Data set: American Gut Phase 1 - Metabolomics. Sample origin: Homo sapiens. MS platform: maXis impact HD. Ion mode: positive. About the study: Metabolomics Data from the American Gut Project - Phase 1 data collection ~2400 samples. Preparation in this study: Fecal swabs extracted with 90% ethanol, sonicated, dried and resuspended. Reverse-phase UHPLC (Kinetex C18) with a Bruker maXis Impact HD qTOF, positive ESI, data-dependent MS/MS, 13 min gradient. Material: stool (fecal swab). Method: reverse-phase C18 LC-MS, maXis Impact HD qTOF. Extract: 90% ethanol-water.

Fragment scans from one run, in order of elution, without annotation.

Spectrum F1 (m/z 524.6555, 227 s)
87.0423	27
89.0570	100
124.0769	37
133.0836	100
134.0890	17
144.0719	31
146.0924	25
155.0987	39
166.0874	40
177.1139	46
188.1070	19
199.1244	22
210.1169	28
221.1351	30
232.1271	24
250.8244	13
254.1342	21
265.1584	20
276.1619	20
286.8129	16
336.8531	15
520.9669	21

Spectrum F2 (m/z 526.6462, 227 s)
80.0521	23
87.0432	10
89.0574	76
103.0367	9
124.0788	24
131.0654	8
133.0838	100
144.0733	10
146.0976	9
155.0997	35
166.0896	19
177.0746	9
177.1112	32
178.1160	11
188.1020	31
199.1264	14
210.1148	17
221.1364	19
232.1300	19
240.1599	10
243.1498	26
265.1626	18

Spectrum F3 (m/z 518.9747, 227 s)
87.0434	12
89.0571	78
102.0671	19
103.0366	8
124.0784	38
133.0836	100
146.0934	10
155.1002	28
166.0853	20
177.1095	85
178.1057	8
199.1232	29
201.1128	8
212.1517	10
221.1375	42
232.1331	11
239.1459	10
243.1523	15
265.1584	8
298.6767	8
309.1949	9
516.2708	9

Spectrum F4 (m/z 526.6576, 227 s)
80.0526	15
87.0421	17
89.0574	71
107.0680	12
124.0772	16
131.0699	9
133.0852	100
144.0733	14
146.0893	16
155.0990	18
166.0891	28
177.1107	85
188.1013	26
199.1227	24
210.1170	9
221.1361	35
243.1113	10
254.1389	14
265.1373	9
265.1644	12
287.1720	12
309.1892	13

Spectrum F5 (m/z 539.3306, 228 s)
89.0576	100
117.0917	11
133.0857	72
144.0770	39
146.0898	13
166.0883	25
177.1092	51
188.1026	30
190.1253	14
207.0509	18
210.1134	21
221.1398	16
232.1286	15
239.1486	13
243.1501	16
251.8091	11
254.1476	12
263.1362	12
265.1623	19
320.1848	19
506.9894	12
528.3134	19

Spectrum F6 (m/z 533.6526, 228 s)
87.0414	10
89.0572	100
102.0655	20
124.0767	17
133.0837	99
155.1010	18
166.0905	13
177.1112	63
199.1209	11
210.1159	30
221.1393	33
230.1469	9
232.1320	12
243.1514	17
254.1434	10
272.8209	9
287.1709	10
307.8576	15
317.6997	14
349.1920	11
525.2865	9
526.9976	11

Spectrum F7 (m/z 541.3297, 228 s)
80.0525	30
87.0419	10
89.0575	100
102.0657	14
124.0789	23
133.0837	97
144.0728	12
146.0940	17
155.0992	17
166.0911	11
177.1115	73
188.1016	43
190.1192	10
199.1232	17
210.1160	11
215.1291	17
216.1271	13
221.1369	41
232.1323	16
254.1406	13
265.1642	33
535.3093	18

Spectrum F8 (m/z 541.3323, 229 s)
87.0416	12
89.0575	77
133.0826	100
144.0767	14
155.0970	73
164.0957	20
166.0876	29
168.1061	34
175.0943	13
177.1112	82
199.1245	13
210.1129	21
215.1252	20
221.1408	19
243.1157	16
254.1399	31
283.1784	18
306.1638	13
435.9844	15
470.5016	13
525.2786	13
534.3159	12

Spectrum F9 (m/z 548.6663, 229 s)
87.0421	25
89.0582	65
97.0604	11
102.0692	11
104.0292	12
117.0906	20
127.0728	12
133.0829	85
134.0840	25
146.0954	31
177.1114	100
199.1286	12
221.1375	48
243.1464	13
271.1114	12
302.0884	11
309.1917	16
317.7184	12
329.0383	14
365.2076	15
502.0523	15
548.6689	13

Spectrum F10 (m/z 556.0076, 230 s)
89.0578	62
102.0645	17
131.0688	15
133.0828	100
144.0730	14
146.0919	28
155.0951	13
166.0876	63
168.1014	19
175.0890	17
177.1097	91
188.1020	21
199.1248	29
210.1145	27
215.1261	28
221.1361	47
232.1269	40
254.1415	12
265.1639	24
270.8457	15
276.1569	18
427.2289	14

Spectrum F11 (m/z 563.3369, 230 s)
87.0456	14
89.0573	100
102.0664	20
107.0689	16
124.0800	24
131.0677	13
133.0844	75
134.0898	17
144.0675	10
152.0731	10
155.1009	11
157.0825	14
168.1057	25
177.1090	39
199.1347	16
221.1370	24
256.1670	21
276.1571	11
283.1695	12
298.1658	15
393.2150	10
440.2298	10

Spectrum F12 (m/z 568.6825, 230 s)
89.0571	51
115.0715	18
129.0655	24
131.0665	29
133.0839	100
147.0366	10
168.1053	10
177.1090	37
178.1165	16
210.1106	12
219.0980	11
221.1416	20
265.1429	10
271.1328	13
276.1532	16
287.1518	11
470.7121	11
533.6618	12
556.3467	12
562.9852	18
563.0223	20
564.6475	16

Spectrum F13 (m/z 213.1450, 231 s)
89.0595	7
116.9947	7
136.0503	10
141.0263	15
143.0611	10
152.0355	6
158.0590	5
161.8975	5
163.0177	7
167.0570	5
172.9553	9
195.1189	12
196.1726	7
198.0033	4
203.0502	5
207.0514	6
213.1452	100

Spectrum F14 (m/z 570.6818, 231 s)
87.0404	10
89.0577	100
99.0424	9
102.0669	17
124.0792	11
133.0844	97
144.0751	16
177.1122	54
188.1031	19
196.1013	9
210.1162	11
221.1433	9
235.7913	12
265.1636	19
276.1601	12
309.1909	9
368.2163	8
482.2762	10
523.9507	9
563.3356	11
568.6954	11
570.6754	8

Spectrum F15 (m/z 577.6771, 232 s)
80.0530	10
87.0408	17
89.0583	63
91.0763	11
93.0680	9
131.0706	18
133.0842	100
144.0746	14
155.0963	40
175.0890	13
177.1091	66
195.0883	9
199.1258	28
219.1176	13
221.1394	51
231.1210	10
243.1446	15
261.1331	9
283.1800	12
492.9462	10
569.6891	12
571.0508	9

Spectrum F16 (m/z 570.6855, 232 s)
80.0510	19
89.0578	65
103.0372	10
133.0831	100
134.0898	13
146.0956	12
155.0992	24
177.1110	39
210.1161	19
221.1369	12
235.7899	11
253.7929	11
265.1557	11
276.1502	11
285.1840	11
294.8269	11
307.8503	12
318.1743	11
439.0697	11
447.2404	11
562.0172	13
565.6497	11

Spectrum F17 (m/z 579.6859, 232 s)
80.0543	17
87.0409	12
88.0460	5
89.0580	35
102.0669	15
124.0748	7
133.0842	100
146.0880	7
155.0969	31
176.1000	6
177.1109	42
178.1108	8
199.1252	22
212.1241	5
221.1363	24
243.1482	11
265.1474	5
277.8199	5
303.1676	5
345.2154	4
570.3447	4
577.2998	11

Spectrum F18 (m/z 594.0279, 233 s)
89.0582	85
90.0620	13
102.0678	14
124.0788	31
131.0679	20
133.0840	87
146.0970	14
155.0979	28
159.0952	11
168.1066	21
177.1101	100
193.0430	13
221.1343	25
222.1452	19
243.1518	30
265.1619	19
293.1592	11
331.1943	26
367.1415	10
383.9428	12
470.2584	12
591.3225	17

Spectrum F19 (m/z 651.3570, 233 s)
84.0867	8
89.0590	18
130.0562	7
133.0838	15
223.1424	7
253.0718	8
305.0729	7
306.1294	8
342.1269	9
353.1985	7
371.2251	8
374.2207	8
380.7772	7
415.2552	11
441.1312	8
461.2479	8
467.2213	10
567.0683	7
569.6380	8
582.2603	11
649.2841	7
651.3608	100

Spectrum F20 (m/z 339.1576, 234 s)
129.0681	9
133.0630	7
160.0599	9
219.2265	9
219.9182	6
281.9777	6
293.1706	7
299.9500	5
319.9037	10
335.0985	6
337.1046	11
337.1303	9
337.3470	5
339.1538	100

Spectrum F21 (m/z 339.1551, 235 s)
133.0612	5
149.0399	3
176.9372	4
192.0153	8
193.0439	5
195.0279	5
213.1180	5
215.1112	4
251.1065	4
262.9515	6
276.1861	4
277.1318	4
294.0095	5
295.9025	7
295.9956	4
299.0794	4
303.8793	4
337.0985	23
337.1635	9
339.1560	100

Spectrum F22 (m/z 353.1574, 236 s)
87.0407	8
91.0529	8
130.0665	10
135.1180	8
143.0779	7
148.0730	7
152.1134	7
163.1129	12
207.0571	7
261.1581	6
265.1835	9
272.1549	11
291.1339	10
330.0101	5
343.0914	8
351.0551	9
351.1378	24
353.1537	100

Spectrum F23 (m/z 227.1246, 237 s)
84.0789	7
128.9532	9
139.1179	10
174.9806	7
179.0546	10
181.9507	8
184.9581	7
197.9566	11
203.8822	6
204.9669	7
209.1157	6
209.1956	10
212.9436	11
219.0654	8
221.0340	7
221.8987	6
227.1245	100

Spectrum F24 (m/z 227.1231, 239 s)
95.0818	7
107.0825	7
121.0973	5
156.9762	7
174.9749	6
181.9417	6
185.9394	6
186.1855	7
203.8732	5
209.1199	7
216.1095	8
227.1223	100

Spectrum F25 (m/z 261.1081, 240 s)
117.9908	56
129.0698	69
154.1321	100
192.9370	50
204.0601	50
231.0303	53
236.9524	81
237.1011	69

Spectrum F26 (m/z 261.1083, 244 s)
175.0584	4
177.8757	5
178.0756	5
214.1927	4
214.2095	6
215.1022	11
215.2163	11
217.0437	5
217.1147	5
218.9722	3
239.1473	4
258.9348	3
259.1266	4
261.1071	100

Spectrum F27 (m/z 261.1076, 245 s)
88.0736	5
109.0598	8
149.0177	5
159.1374	7
181.1189	5
181.1609	11
182.1269	5
207.1372	7
213.1040	8
214.2129	8
235.1095	6
239.0731	7
245.1151	6
247.9351	4
255.0470	8
259.0149	6
261.1039	100

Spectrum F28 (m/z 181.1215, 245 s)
95.0460	7
109.0661	6
123.1166	5
126.9699	10
135.0903	8
163.1100	15
170.9612	9
181.1188	100

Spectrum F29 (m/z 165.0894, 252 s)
123.0791	5
123.1098	10
124.0875	12
128.9442	7
138.1294	8
147.0107	8
149.0592	7
149.0778	6
165.0909	100

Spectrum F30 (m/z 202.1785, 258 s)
123.0767	2
129.0660	2
136.9265	2
156.9800	1
159.0882	3
159.9849	2
166.0488	2
169.0935	2
169.9908	1
174.1818	21
182.2295	2
184.0893	2
184.1699	10
202.1788	100

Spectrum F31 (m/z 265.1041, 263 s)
83.0851	7
91.0503	7
114.0049	10
120.0642	9
134.0664	7
182.0989	12
190.1239	8
193.0835	8
202.1093	7
223.0346	6
232.1326	9
249.1500	7
255.1004	9
258.9976	8
265.1028	100

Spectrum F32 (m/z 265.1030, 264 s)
105.0250	9
116.0664	5
124.1169	8
128.0666	7
161.0274	8
207.1197	5
218.0991	6
218.9584	7
222.8732	5
231.1132	10
245.2281	7
248.1692	6
254.0180	8
263.2154	10
265.1032	100

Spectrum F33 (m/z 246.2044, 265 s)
124.0847	15
125.0949	14
148.9849	7
149.1348	14
156.1732	9
168.0948	14
169.0654	10
184.1675	100
185.1707	33
185.2035	6
200.1895	10
215.0853	9
218.2090	19
227.2205	7
241.1064	9
246.2046	21

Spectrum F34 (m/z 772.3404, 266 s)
89.0591	17
151.1104	9
193.0479	10
233.1545	9
297.0273	9
341.0668	12
359.0870	9
385.0919	73
386.0997	25
427.1924	11
429.1148	45
506.2115	9
511.6013	9
656.0399	13
677.8123	11
737.9458	10
755.2684	21
756.3047	10
756.3592	10
769.4633	15
770.0463	10
772.3358	100

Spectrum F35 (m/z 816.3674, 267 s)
89.0551	15
127.0167	10
146.1402	9
177.1155	9
193.0447	21
210.1113	9
221.1422	16
309.1915	14
341.0685	26
385.0911	100
386.0909	16
419.2309	10
429.1144	35
430.1162	20
483.1089	11
561.2125	9
599.1958	12
753.3189	14
777.0176	12
799.3561	18
814.3046	15
816.3654	54

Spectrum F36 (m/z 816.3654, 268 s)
89.0597	14
131.0822	16
133.0833	16
191.0719	11
193.0490	44
242.1105	11
341.0544	13
385.0896	100
386.0934	11
387.0894	11
390.4616	10
429.1155	33
430.1310	19
433.2369	10
517.7212	13
775.3699	10
797.1785	12
798.7747	12
799.3575	21
813.2889	11
814.3070	10
816.3643	77

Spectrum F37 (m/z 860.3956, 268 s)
89.0577	34
177.1112	21
179.1026	12
193.0423	14
215.1293	11
237.0759	26
265.1729	11
321.1463	12
341.0614	20
383.1061	11
385.0916	93
386.0946	27
387.0969	12
429.1169	72
430.1183	30
446.5204	16
473.1532	20
495.2700	11
511.5674	19
624.9679	11
843.3845	12
860.3955	100

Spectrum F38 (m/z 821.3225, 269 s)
90.0605	7
133.0730	8
169.0987	10
189.0325	6
225.1512	7
282.0040	7
310.6927	7
318.0845	7
345.1493	7
372.9844	6
387.0898	6
395.1700	8
431.1430	8
474.1389	6
475.0730	10
737.4388	6
801.3358	6
802.5440	8
809.8238	9
817.5905	11
819.2971	6
821.3227	100

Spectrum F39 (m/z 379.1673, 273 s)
99.0210	9
121.0996	14
122.1043	10
123.0770	9
135.1141	9
136.1186	9
137.0415	10
143.0672	9
156.9751	10
169.1186	11
177.1248	50
179.1402	10
189.0674	9
221.1572	8
227.2008	13
240.1726	9
259.1312	11
299.1363	8
301.1621	16
319.1460	28
344.2607	10
379.1718	100

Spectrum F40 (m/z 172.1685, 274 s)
92.9374	6
95.0861	11
98.9826	10
131.9337	10
145.0653	12
149.9367	6
150.0106	15
162.0489	10
172.1670	100

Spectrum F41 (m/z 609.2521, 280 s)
89.0572	8
129.0658	14
137.0887	10
143.0835	8
169.1002	8
200.1251	7
250.8052	10
298.9586	9
381.2082	14
388.2548	8
455.1513	8
489.1830	13
489.2205	9
492.2280	8
506.9242	10
517.2027	8
543.6581	10
549.2318	19
551.2319	11
567.5584	8
606.3580	11
609.2498	100

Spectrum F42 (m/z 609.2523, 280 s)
87.0414	10
89.0596	28
113.0567	10
135.0791	9
140.0155	9
177.1086	12
179.0858	10
183.1370	12
268.7065	15
283.2227	12
422.0846	17
429.2546	11
463.0088	10
489.2154	13
548.2473	10
549.2349	19
550.2177	13
602.3495	10
606.1865	13
606.3411	14
607.3257	10
609.2490	100

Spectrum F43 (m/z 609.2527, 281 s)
89.0587	20
91.0550	11
96.0578	14
127.0738	10
136.1191	9
145.1002	10
285.2397	17
319.1384	10
361.9091	12
369.1534	13
392.9767	10
483.0279	10
487.1575	11
489.2167	18
523.2617	11
526.2135	10
547.2184	13
549.1897	13
549.2332	18
571.0368	11
606.8270	13
609.2521	100

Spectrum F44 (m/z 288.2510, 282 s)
81.0658	3
83.0090	3
87.0400	4
88.0753	10
90.9747	2
109.0987	3
120.0604	7
133.0664	4
153.1257	3
172.0617	4
184.2020	2
192.1812	3
202.0853	2
218.2152	4
229.0940	3
229.1203	5
242.2478	13
246.0499	4
251.0697	2
258.2537	4
270.2482	3
288.2527	100

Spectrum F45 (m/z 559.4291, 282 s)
115.0767	9
117.0907	10
118.0924	7
150.0058	5
161.0609	5
175.1318	23
181.1210	5
206.0737	5
232.1239	7
233.1709	7
247.9630	6
291.2185	10
341.1769	7
368.2690	7
399.6571	6
426.9641	5
453.0319	10
481.2767	5
504.1887	6
515.3130	6
542.3976	8
557.2888	100

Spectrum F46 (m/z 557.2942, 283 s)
89.0593	6
117.0902	5
170.1259	6
175.1324	10
184.1084	5
207.1151	5
215.1217	5
267.1975	6
316.9142	5
321.2029	4
365.1999	5
388.9067	5
389.2232	7
439.1893	4
511.2281	5
517.2302	4
538.0722	5
541.3923	13
555.0922	5
555.2523	7
555.2956	9
557.2924	100

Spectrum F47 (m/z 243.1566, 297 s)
81.0674	51
123.1164	100
124.1158	15
126.0969	15
141.1254	14
151.1079	13
156.1014	18
181.1156	9
182.1895	8
187.1454	11
200.1953	7
201.2011	8
211.0816	8
226.2542	10

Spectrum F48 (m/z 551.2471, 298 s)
89.0585	12
131.0862	8
133.0988	9
137.1000	12
141.0878	11
145.0979	17
172.1250	9
174.1073	9
193.0494	12
229.1513	12
277.1654	9
283.1642	10
305.1544	10
350.2294	9
385.0876	13
431.1986	17
473.2337	9
476.5132	9
491.2279	25
493.2696	9
532.9786	11
551.2534	100

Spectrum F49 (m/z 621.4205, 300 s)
212.9103	13
245.9312	21
246.9189	9
247.9340	13
254.9303	9
269.9365	8
274.9322	10
287.9413	10
289.9413	16
309.9453	8
323.1536	12
331.9546	21
351.9548	18
393.9708	16
413.9748	13
455.9911	8
475.9957	17
477.9868	25
540.0090	33
541.0156	8
558.0207	17
621.4165	100

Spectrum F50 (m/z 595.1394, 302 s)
87.0815	10
117.0880	10
149.0209	37
153.1261	11
153.1703	11
193.0475	100
220.1037	11
237.0776	45
248.0318	10
312.9489	9
315.1930	9
385.0863	62
429.1153	42
430.1200	17
444.0589	9
451.0908	11
533.1002	16
542.2698	10
552.2936	10
553.2363	9
577.1370	33
578.1509	18

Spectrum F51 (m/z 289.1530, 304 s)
85.0985	4
86.0543	7
115.0710	7
116.0672	8
145.0962	4
153.0970	11
222.0657	9
242.2482	11
245.0784	7
252.2299	7
286.0035	5
289.1529	100

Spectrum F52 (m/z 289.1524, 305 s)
122.0791	13
150.1740	4
172.9466	5
183.1359	8
202.0662	6
202.2179	6
210.2183	9
226.2159	5
242.2514	25
243.2539	6
285.0697	7
289.1526	100

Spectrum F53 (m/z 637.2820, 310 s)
79.0511	12
95.0855	8
107.0847	11
171.1160	10
185.1170	8
197.1312	9
199.1408	8
214.1689	8
255.1693	12
335.1594	9
337.1743	12
357.1306	10
397.1988	10
469.1552	8
517.2665	10
518.2368	9
519.2493	12
577.2618	16
578.2706	8
579.2757	10
635.3658	8
637.2867	100

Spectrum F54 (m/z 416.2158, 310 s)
87.0415	3
107.0829	3
111.0420	4
117.0725	3
119.0837	100
120.0869	15
133.0651	5
135.0782	14
147.0644	4
158.0293	2
199.1121	3
203.1389	2
240.9784	2
277.1123	2
281.1758	4
301.2046	1
341.1933	5
342.1959	1
359.2051	1
391.1452	4
409.1707	3
416.2152	6

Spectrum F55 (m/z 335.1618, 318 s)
86.1048	9
87.0489	9
109.0951	7
121.0979	9
127.1449	8
151.0938	8
153.1254	7
195.1037	15
195.1290	14
203.1272	7
213.1732	6
217.1593	11
251.0762	10
256.2623	5
274.8999	11
278.1042	7
279.1585	7
287.0165	7
315.1616	9
333.1464	7
333.1877	6
335.1578	100

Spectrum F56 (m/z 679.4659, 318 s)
106.0781	6
120.1006	3
143.0816	4
166.9144	3
187.1515	4
190.1182	4
243.1717	3
259.0811	3
330.2093	5
335.1604	5
351.1985	3
353.1877	3
359.2242	4
373.1374	3
414.2198	3
419.2690	5
575.0011	3
577.2835	3
617.3139	3
657.3759	3
673.5231	5
679.4584	100

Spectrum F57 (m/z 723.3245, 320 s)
146.0687	8
168.0938	8
183.1051	9
202.1336	8
205.0898	8
213.1391	13
278.1891	8
367.1874	8
369.1456	12
405.1624	28
423.2072	13
535.3176	13
545.2394	12
551.2114	8
603.2775	15
643.3335	8
663.2937	22
664.3003	17
691.3251	8
704.2802	8
721.3109	13
723.3265	100

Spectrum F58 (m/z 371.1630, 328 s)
91.0492	7
97.0990	7
102.9457	8
116.9825	8
125.0476	11
130.0800	9
171.0439	7
174.0652	8
214.9868	8
241.1760	8
251.2024	9
266.0566	9
278.0092	9
283.1914	9
288.1872	9
296.0273	9
309.2067	10
346.2272	9
347.9983	9
359.0579	7
369.1393	7
371.1605	100

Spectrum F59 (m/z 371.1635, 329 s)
99.9781	7
149.0882	9
201.9858	9
240.9622	8
241.2995	6
250.1307	8
250.1989	7
268.2666	6
281.2472	5
335.2194	11
346.1971	11
352.1257	5
368.3203	5
371.1625	100

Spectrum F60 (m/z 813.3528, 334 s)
173.1304	12
191.0885	7
199.1295	7
223.1410	5
251.1888	5
311.2001	14
312.2001	5
453.2308	5
513.2476	7
573.2858	8
633.3163	6
638.3131	6
691.3257	8
693.3058	7
751.3378	11
753.3365	28
754.3189	12
809.3638	12
809.4447	6
810.3461	8
811.3668	31
813.3609	100
